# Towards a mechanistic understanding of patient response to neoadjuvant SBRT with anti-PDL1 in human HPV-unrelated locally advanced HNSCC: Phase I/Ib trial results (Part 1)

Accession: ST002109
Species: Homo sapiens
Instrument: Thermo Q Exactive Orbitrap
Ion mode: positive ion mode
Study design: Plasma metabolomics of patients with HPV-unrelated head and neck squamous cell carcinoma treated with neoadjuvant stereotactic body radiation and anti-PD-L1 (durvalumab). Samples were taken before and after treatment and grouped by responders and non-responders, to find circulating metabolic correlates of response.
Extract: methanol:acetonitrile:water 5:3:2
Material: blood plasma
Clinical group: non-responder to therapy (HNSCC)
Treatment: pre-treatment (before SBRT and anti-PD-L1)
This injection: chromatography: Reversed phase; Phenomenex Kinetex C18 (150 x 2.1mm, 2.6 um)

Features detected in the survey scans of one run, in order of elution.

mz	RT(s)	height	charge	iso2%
201.096	218	3.4e4	-	-
108.064	218	3.4e4	-	-
164.106	218	3.0e4	-	-
217.096	218	2.9e4	-	-
243.135	218	2.9e4	-	-
264.090	218	2.9e4	-	-
127.074	218	2.8e4	-	-
134.045	218	2.2e4	-	-
128.090	218	1.8e4	-	-
221.139	218	2.1e4	-	-
164.056	219	2.0e4	-	-
112.063	219	3.2e5	-	-
153.090	219	3.1e5	-	-
139.074	219	2.8e5	-	-
98.048	219	2.5e5	-	-
82.053	219	2.2e5	-	-
118.050	219	2.2e5	-	-
141.066	219	1.8e5	-	-
127.050	219	1.3e5	-	-
109.040	219	1.2e5	-	-
82.042	219	6.6e4	-	-
116.058	219	5.7e4	-	-
198.107	219	3.7e4	-	-
281.247	219	2.6e4	-	-
228.124	219	2.4e4	-	-
87.056	219	3.0e5	-	-
97.040	219	2.0e5	-	-
74.048	219	1.9e5	-	-
82.066	219	1.9e5	-	-
86.061	219	1.8e5	-	-
93.045	219	1.3e5	-	-
92.035	219	1.2e5	-	-
111.079	219	1.2e5	-	-
73.040	219	1.2e5	-	-
113.035	219	9.5e4	-	-
128.082	219	9.1e4	-	-
80.038	219	7.9e4	-	-
133.061	219	7.8e4	-	-
139.087	219	6.9e4	-	-
126.030	219	6.8e4	-	-
170.056	219	6.5e4	-	-
116.082	219	6.3e4	-	-
137.058	219	6.2e4	-	-
86.037	219	4.7e4	-	-
192.088	219	4.4e4	-	-
106.053	219	2.9e4	-	-
75.032	219	2.7e4	-	-
114.079	219	2.7e4	-	-
135.066	220	3.2e5	-	-
90.056	220	3.1e5	-	-
111.056	220	3.0e5	-	-
126.066	220	3.0e5	1	-
138.102	220	2.5e5	-	-
140.045	220	2.3e5	-	-
147.066	220	2.3e5	-	-
156.077	220	2.0e5	-	-
165.113	220	1.6e5	-	-
136.050	220	1.4e5	-	-
154.061	220	1.4e5	-	-
151.061	220	1.0e5	-	-
133.051	220	9.7e4	-	-
190.108	220	9.0e4	-	-
178.108	220	7.8e4	-	-
117.022	220	6.7e4	-	-
204.124	220	6.5e4	-	-
121.059	220	5.6e4	-	-
128.046	220	5.3e4	-	-
192.124	220	5.1e4	-	-
83.487	220	4.6e4	-	-
229.119	220	4.3e4	-	-
168.113	220	4.0e4	-	-
192.100	220	3.7e4	-	-
70.041	220	3.6e4	-	-
259.130	220	2.8e4	-	-
218.103	220	3.1e5	-	-
177.077	220	3.0e5	-	-
200.093	220	2.5e5	-	-
123.067	220	2.3e5	-	-
127.087	220	2.2e5	-	-
182.985	220	2.2e5	-	-
202.108	220	2.1e5	-	-
193.108	220	1.8e5	-	-
150.102	220	1.8e5	-	-
191.092	220	1.8e5	-	-
372.101	220	1.6e5	-	-
164.082	220	1.5e5	-	-
445.119	220	1.4e5	1	29
188.093	220	1.4e5	-	-
220.119	220	1.3e5	-	-
132.056	220	1.2e5	-	-
173.082	220	1.2e5	-	-
204.088	220	1.2e5	-	-
162.090	220	1.2e5	-	-
519.138	220	1.1e5	-	-
180.077	220	1.1e5	-	-
121.076	220	1.1e5	-	-
373.097	220	1.1e5	-	-
119.061	220	1.0e5	-	-
137.071	220	9.2e4	-	-
146.071	220	9.1e4	-	-
174.077	220	8.3e4	-	-
187.098	220	8.1e4	-	-
214.108	220	7.3e4	-	-
166.061	220	7.2e4	-	-
162.102	220	7.0e4	-	-
186.077	220	6.9e4	-	-
162.066	220	6.4e4	-	-
162.077	220	6.2e4	-	-
189.113	220	6.1e4	-	-
149.023	220	5.9e4	-	-
232.119	220	5.4e4	-	-
147.079	220	5.4e4	-	-
216.124	220	5.4e4	-	-
160.087	220	5.3e4	-	-
220.083	220	5.3e4	-	-
227.104	220	5.2e4	-	-
241.119	220	4.9e4	-	-
118.065	220	4.6e4	-	-
216.088	220	4.3e4	-	-
83.041	220	4.0e4	-	-
178.097	220	3.8e4	-	-
133.076	220	3.8e4	-	-
189.101	220	3.7e4	-	-
158.071	220	3.5e4	-	-
239.104	220	3.5e4	-	-
212.093	220	3.4e4	-	-
155.081	220	3.4e4	-	-
201.101	220	3.3e4	-	-
322.077	220	3.2e4	-	-
298.082	220	3.2e4	-	-
299.258	220	3.1e4	-	-
156.065	220	3.0e4	-	-
118.040	220	2.9e4	-	-
164.095	220	2.8e4	-	-
185.082	220	2.5e4	-	-
146.059	220	2.4e4	-	-
163.074	220	2.4e4	-	-
158.081	220	2.2e4	-	-
281.051	220	1.9e4	-	-
94.053	221	2.9e5	-	-
140.058	221	5.0e4	-	-
83.074	221	3.4e4	-	-
176.105	221	2.1e5	-	-
128.058	221	1.0e5	-	-
157.097	221	2.8e4	-	-
128.107	221	3.0e4	-	-
139.123	221	2.8e4	-	-
166.134	221	2.7e4	-	-
145.049	221	2.6e4	-	-
199.180	221	2.2e4	-	-
137.107	221	2.0e4	-	-
104.107	222	2.4e5	-	-
206.140	222	2.0e4	-	-
99.044	222	2.3e4	-	-
156.113	222	2.3e4	-	-
151.087	222	1.9e4	-	-
94.066	222	4.7e4	-	-
86.073	222	2.2e4	-	-
253.216	222	1.8e4	-	-
180.124	223	2.6e4	-	-
154.093	223	1.6e4	-	-
147.079	223	3.2e4	-	-
264.090	223	2.3e4	-	-
142.134	223	1.7e4	-	-
243.135	223	1.6e4	-	-
70.066	223	1.9e5	-	-
164.118	223	3.6e4	-	-
129.102	223	3.0e4	-	-
173.078	223	2.8e4	-	-
126.074	223	2.6e4	-	-
611.167	223	2.3e4	-	-
109.051	223	2.2e4	-	-
297.242	223	2.1e4	-	-
178.080	223	2.0e4	-	-
212.093	223	1.9e4	-	-
840.523	223	1.8e4	-	-
131.053	223	1.6e4	-	-
374.098	224	2.4e4	-	-
338.341	224	5.0e4	-	-
121.040	224	1.4e4	-	-
752.557	226	1.3e4	-	-
89.069	226	2.4e5	-	-
80.949	226	1.8e5	-	-
82.946	226	6.3e4	-	-
805.554	226	5.8e4	-	-
96.922	226	3.5e4	-	-
838.508	226	2.2e4	1	-
830.565	226	2.1e4	-	-
121.975	226	2.0e4	-	-
798.539	226	1.9e4	-	-
88.068	226	1.9e4	-	-
226.951	227	1.7e5	-	-
158.964	227	1.2e5	-	-
216.923	227	7.1e4	-	-
218.920	227	2.8e4	-	-
90.977	227	2.7e5	-	-
768.552	227	8.4e4	1	-
725.556	227	7.0e4	1	-
794.566	227	4.2e4	1	-
828.551	227	3.8e4	-	-
